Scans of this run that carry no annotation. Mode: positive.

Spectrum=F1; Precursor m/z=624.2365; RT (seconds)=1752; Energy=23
m/z	int
176.0504	999
295.1018	995
82.9449	919
240.8890	913
531.8201	865
448.9803	820
467.7082	802

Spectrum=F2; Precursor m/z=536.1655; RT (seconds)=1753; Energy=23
m/z	int
299.0622	999
415.0374	468
503.1080	398
281.0507	318
208.1171	246
158.0871	238
514.6069	235
410.6577	235
510.7744	219
207.0853	219

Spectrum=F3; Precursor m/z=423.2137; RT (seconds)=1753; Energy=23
m/z	int
423.2140	999
202.0657	121
304.1382	88
86.8618	85
156.1315	76
224.2578	74
161.8264	72
299.7036	72

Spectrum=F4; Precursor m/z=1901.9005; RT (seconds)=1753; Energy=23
m/z	int
420.9033	999
852.5437	967
402.3255	923
1779.5239	914
295.3662	880
379.7516	846
250.2493	823
478.7633	770
152.4389	769
273.4147	764

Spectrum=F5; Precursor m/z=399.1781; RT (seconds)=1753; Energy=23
m/z	int
399.1779	999
266.0642	26
185.9958	26
64.0628	25
221.8817	24
54.9567	24
185.1728	24

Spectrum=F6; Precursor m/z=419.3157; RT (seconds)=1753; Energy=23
m/z	int
164.1445	999
316.3907	999
94.9264	947
226.1494	936
371.9519	907

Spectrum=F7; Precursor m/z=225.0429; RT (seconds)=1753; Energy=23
m/z	int
225.0430	999
159.1870	342
84.8646	337

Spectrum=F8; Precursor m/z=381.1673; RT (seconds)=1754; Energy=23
m/z	int
381.1671	999
142.1481	74
54.0142	71
194.0401	61

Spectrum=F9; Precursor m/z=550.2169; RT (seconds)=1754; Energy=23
m/z	int
202.0655	999
77.9683	631
175.0527	579
168.8649	546
105.0243	541

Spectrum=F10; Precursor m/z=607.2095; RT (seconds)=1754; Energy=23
m/z	int
202.0657	999
88.9782	588
171.1803	500
104.0866	499
77.9741	493
263.7555	486

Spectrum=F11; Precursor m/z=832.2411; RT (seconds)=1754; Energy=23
m/z	int
355.0696	999
299.0623	277
239.0957	210
202.0887	178
429.0896	156
415.0347	136
221.0849	130
281.0526	127
503.1049	109
784.8723	106
419.7758	102
467.9876	97
179.8844	92
227.8571	85

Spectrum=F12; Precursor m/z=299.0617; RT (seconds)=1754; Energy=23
m/z	int
299.0614	999
57.2351	772
106.6606	686
190.4364	683
134.9180	676
94.6770	674

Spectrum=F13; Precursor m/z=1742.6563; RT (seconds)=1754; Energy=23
m/z	int
365.8456	999
531.7640	962
744.3292	772
574.2004	742
551.5340	699
451.5556	677
743.6031	652

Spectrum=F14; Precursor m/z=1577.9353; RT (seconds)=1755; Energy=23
m/z	int
531.1263	999
823.2771	932
232.2986	909
836.8631	880
335.9981	817
762.2826	748

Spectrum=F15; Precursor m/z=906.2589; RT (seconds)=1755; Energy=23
m/z	int
429.0896	999
866.1499	678
424.7639	678
340.2096	643
355.0692	626
475.8779	614
869.4559	596
668.3455	578
270.1409	547
460.6832	545
130.0569	544
188.2194	534
486.0793	530
157.8125	529
373.1911	480
276.7508	448

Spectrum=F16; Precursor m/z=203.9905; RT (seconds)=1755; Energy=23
m/z	int
203.9906	999
162.9560	148
88.9782	133
156.0835	113

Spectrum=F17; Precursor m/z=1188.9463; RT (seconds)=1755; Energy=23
m/z	int
202.0887	999
909.2375	763
182.8581	750
1056.3435	747
273.9016	673
1111.8623	663
760.9838	646
123.9515	625
191.0122	619
704.4846	586

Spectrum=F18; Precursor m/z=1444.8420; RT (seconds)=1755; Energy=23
m/z	int
646.3126	999
606.2321	982
344.3318	925
1165.6880	885

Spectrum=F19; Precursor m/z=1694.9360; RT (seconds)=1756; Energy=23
m/z	int
416.0911	999
763.9012	919
189.4328	900
283.8639	872
155.1997	777

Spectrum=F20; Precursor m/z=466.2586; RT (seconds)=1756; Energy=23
m/z	int
178.1405	999
54.9036	974
165.0242	943
259.2275	899

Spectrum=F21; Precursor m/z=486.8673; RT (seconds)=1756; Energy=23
m/z	int
239.0745	999
161.9350	939
299.0729	939
323.7502	913
57.0600	886

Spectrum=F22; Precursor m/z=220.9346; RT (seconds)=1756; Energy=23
m/z	int
90.9767	999
168.1436	238
125.1014	235
152.9982	228
90.8749	207

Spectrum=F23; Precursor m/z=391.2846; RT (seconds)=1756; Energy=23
m/z	int
59.0885	999
88.9782	951
194.8742	949
307.2646	942
97.0223	931
220.1538	926
61.0625	879
62.9725	815

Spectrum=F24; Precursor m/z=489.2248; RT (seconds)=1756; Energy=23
m/z	int
489.2249	999
298.3620	71
169.7606	68
56.6564	67
64.3287	65
146.2923	64
93.2639	63
268.4939	62
312.7920	61
117.7905	60
74.2395	60
55.1701	57
115.5946	55

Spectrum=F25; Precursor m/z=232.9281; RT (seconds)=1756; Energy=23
m/z	int
88.9783	999
120.0185	833

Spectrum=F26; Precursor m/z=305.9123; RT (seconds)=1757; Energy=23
m/z	int
209.2779	999
110.8642	880
116.2180	801
234.4646	800
53.7967	798
105.5792	794
95.2756	743

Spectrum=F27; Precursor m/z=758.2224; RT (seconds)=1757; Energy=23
m/z	int
299.0616	999
503.1074	804
429.0881	734
359.0284	397
415.0376	390
355.0695	381
281.0511	340
239.0950	231
221.0849	125
758.2287	111
225.0425	99
167.0554	86
430.0914	66
341.0175	60
203.0713	58
248.2362	57
154.1139	54
82.1184	53
582.3394	53
80.9579	52
85.9086	49
406.4210	49

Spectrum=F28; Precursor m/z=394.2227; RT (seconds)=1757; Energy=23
m/z	int
157.1478	999
333.8186	899
68.0569	793
360.1402	761
107.9633	732
160.1509	693

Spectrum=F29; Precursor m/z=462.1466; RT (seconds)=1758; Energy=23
m/z	int
82.0376	999
73.9763	957
111.9879	893
354.8241	890
333.1547	830

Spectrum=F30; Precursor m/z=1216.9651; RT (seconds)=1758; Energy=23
m/z	int
202.0900	999
1210.1522	899
140.9115	878
1092.5697	720
1139.4725	711
956.6682	707
804.5193	694
314.8644	687

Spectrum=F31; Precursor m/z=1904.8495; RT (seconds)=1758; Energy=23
m/z	int
1504.9080	999
640.8379	995
177.0841	872

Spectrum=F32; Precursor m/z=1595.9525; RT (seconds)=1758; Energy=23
m/z	int
738.2236	999
224.6347	899
680.8723	896
226.4879	873
284.6582	861
203.5146	837

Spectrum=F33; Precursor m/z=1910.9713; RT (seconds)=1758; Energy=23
m/z	int
1558.0004	999
1054.1581	980
193.1423	949
218.0448	929
343.5507	915
290.0536	881
245.7776	834
345.0234	817

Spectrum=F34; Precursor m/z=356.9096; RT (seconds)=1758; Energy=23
m/z	int
287.0066	999
218.7877	736
306.1793	709
168.0695	659
90.9602	659
156.8105	657

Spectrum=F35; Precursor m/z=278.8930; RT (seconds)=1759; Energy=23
m/z	int
262.7181	999
144.1208	924
120.0470	872

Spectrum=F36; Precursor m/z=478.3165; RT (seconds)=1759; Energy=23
m/z	int
133.8632	999
357.8912	972
79.9319	896
427.9369	878
95.0169	832
427.9010	804
106.0836	793
227.2122	777
377.7511	777

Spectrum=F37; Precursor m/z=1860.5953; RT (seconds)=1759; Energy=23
m/z	int
1276.3148	999
603.9709	757
492.8360	746
947.1186	736
275.2679	721
554.7794	712
1597.0059	706
285.7863	679
398.3527	676
223.9093	654
642.0305	615

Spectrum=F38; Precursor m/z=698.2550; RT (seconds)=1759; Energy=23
m/z	int
369.1206	999
239.0948	716
295.1038	493
396.2285	360
217.9576	342
406.8779	312
321.6545	288

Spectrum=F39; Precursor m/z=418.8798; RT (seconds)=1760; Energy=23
m/z	int
282.9058	999
108.0683	789
141.8534	768
94.0394	740

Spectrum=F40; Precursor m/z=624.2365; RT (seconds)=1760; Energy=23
m/z	int
202.0657	999
420.7702	555
263.8011	554
78.0032	543
197.0292	511

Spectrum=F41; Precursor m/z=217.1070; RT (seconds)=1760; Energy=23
m/z	int
217.1064	999
155.0706	251
71.3261	207
128.3808	204
63.8465	198
123.7723	185
52.3106	185
54.8436	178
48.6450	177

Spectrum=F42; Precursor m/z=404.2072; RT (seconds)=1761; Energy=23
m/z	int
88.9776	999
336.7750	989
78.0208	893
209.2543	812
135.9075	795
166.9424	786

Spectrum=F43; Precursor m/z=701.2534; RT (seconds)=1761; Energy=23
m/z	int
535.6167	999
287.9511	955
379.3258	939
443.7330	900

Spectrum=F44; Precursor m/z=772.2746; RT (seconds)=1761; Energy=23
m/z	int
193.9481	999
194.0831	994
186.0765	954
80.9480	892
221.0841	839
388.6711	768
369.1223	750

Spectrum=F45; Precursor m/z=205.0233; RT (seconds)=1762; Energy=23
m/z	int
205.0231	999
88.9781	252
152.8274	103

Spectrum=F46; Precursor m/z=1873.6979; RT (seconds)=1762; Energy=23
m/z	int
1745.4572	999
1431.6084	953
225.0479	878
889.7153	851
295.0588	846
390.3913	844
202.4567	832
1464.1787	818
1497.1516	812
343.7568	792
260.3885	783

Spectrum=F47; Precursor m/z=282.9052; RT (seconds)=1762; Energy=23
m/z	int
223.8996	999
88.9782	983
204.1975	925

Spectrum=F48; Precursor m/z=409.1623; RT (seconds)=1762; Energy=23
m/z	int
409.1616	999
88.9783	242
262.1226	234
201.1000	228
315.1429	215
64.0900	214
187.7845	201

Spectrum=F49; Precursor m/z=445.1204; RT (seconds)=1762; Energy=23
m/z	int
359.0276	999
434.2531	663
288.8329	647
347.0192	628
64.9420	601
303.2559	576
212.8810	541

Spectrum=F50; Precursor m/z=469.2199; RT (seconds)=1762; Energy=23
m/z	int
469.2197	999
280.0932	244
217.8474	213
64.9754	205
401.1748	205
248.3039	203
402.8976	201

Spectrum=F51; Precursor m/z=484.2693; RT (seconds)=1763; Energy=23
m/z	int
202.0889	999
484.2760	918
340.3544	535
138.1792	500
90.8588	490
73.9564	486
175.9043	474
289.2020	472

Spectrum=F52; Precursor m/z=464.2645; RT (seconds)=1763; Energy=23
m/z	int
70.2854	999
195.3338	983

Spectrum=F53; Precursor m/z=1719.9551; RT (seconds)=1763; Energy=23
m/z	int
1161.4297	999
182.9753	941
282.7989	938

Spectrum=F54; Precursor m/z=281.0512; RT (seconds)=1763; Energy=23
m/z	int
202.0655	999
227.1584	592
111.8941	556

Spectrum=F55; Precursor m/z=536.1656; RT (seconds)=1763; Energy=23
m/z	int
299.0626	999
281.0512	668
415.0367	527
202.0093	410
115.0736	377
203.8781	373
466.1879	354
196.9512	352
188.8208	351
311.8313	335
209.9519	334
127.1708	328
436.7220	323

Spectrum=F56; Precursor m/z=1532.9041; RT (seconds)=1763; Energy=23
m/z	int
469.5642	999
1351.0145	997
216.5102	977
944.2324	910
494.1235	892
233.9564	877
254.7604	870
218.7405	851

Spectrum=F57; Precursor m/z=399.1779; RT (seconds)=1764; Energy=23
m/z	int
399.1778	999
233.2467	25
211.9364	23
136.8695	21
140.0053	21
59.0315	20

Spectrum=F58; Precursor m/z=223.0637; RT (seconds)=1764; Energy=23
m/z	int
223.0634	999
215.1650	180
125.1067	179

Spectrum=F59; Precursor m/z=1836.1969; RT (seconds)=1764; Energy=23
m/z	int
368.7345	999
403.7955	970
403.5542	959
232.9589	834
162.5737	808

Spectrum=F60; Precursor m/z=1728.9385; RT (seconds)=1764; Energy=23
m/z	int
466.4439	999
545.1344	944
506.1101	875
675.6911	844
182.9841	843
225.6792	773
164.3459	763
515.3737	762
310.5400	761
689.0063	754
924.8691	716
235.9956	701

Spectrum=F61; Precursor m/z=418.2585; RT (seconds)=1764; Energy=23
m/z	int
64.8400	999
72.8140	932
98.2936	860
90.8800	834
204.9656	799
55.5117	710

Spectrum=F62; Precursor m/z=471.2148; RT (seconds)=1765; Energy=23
m/z	int
471.2145	999
115.1003	215
353.7307	215
190.9138	209
129.1224	199

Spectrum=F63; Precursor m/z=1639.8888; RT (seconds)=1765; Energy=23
m/z	int
933.2923	999
157.9258	893
1149.5795	860
416.6300	806
152.8827	770
244.2528	725

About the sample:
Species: Homo sapiens
Acquired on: Thermo Orbitrap Exploris 240
Study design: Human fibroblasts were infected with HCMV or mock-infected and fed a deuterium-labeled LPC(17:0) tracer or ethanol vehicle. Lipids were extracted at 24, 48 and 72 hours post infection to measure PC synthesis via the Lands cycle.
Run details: treatment: mock infection; material: cultured fibroblast cells; time: 24 hours post infection; strain: HFF-hTERT fibroblasts; infection status: Uninfected
Dataset: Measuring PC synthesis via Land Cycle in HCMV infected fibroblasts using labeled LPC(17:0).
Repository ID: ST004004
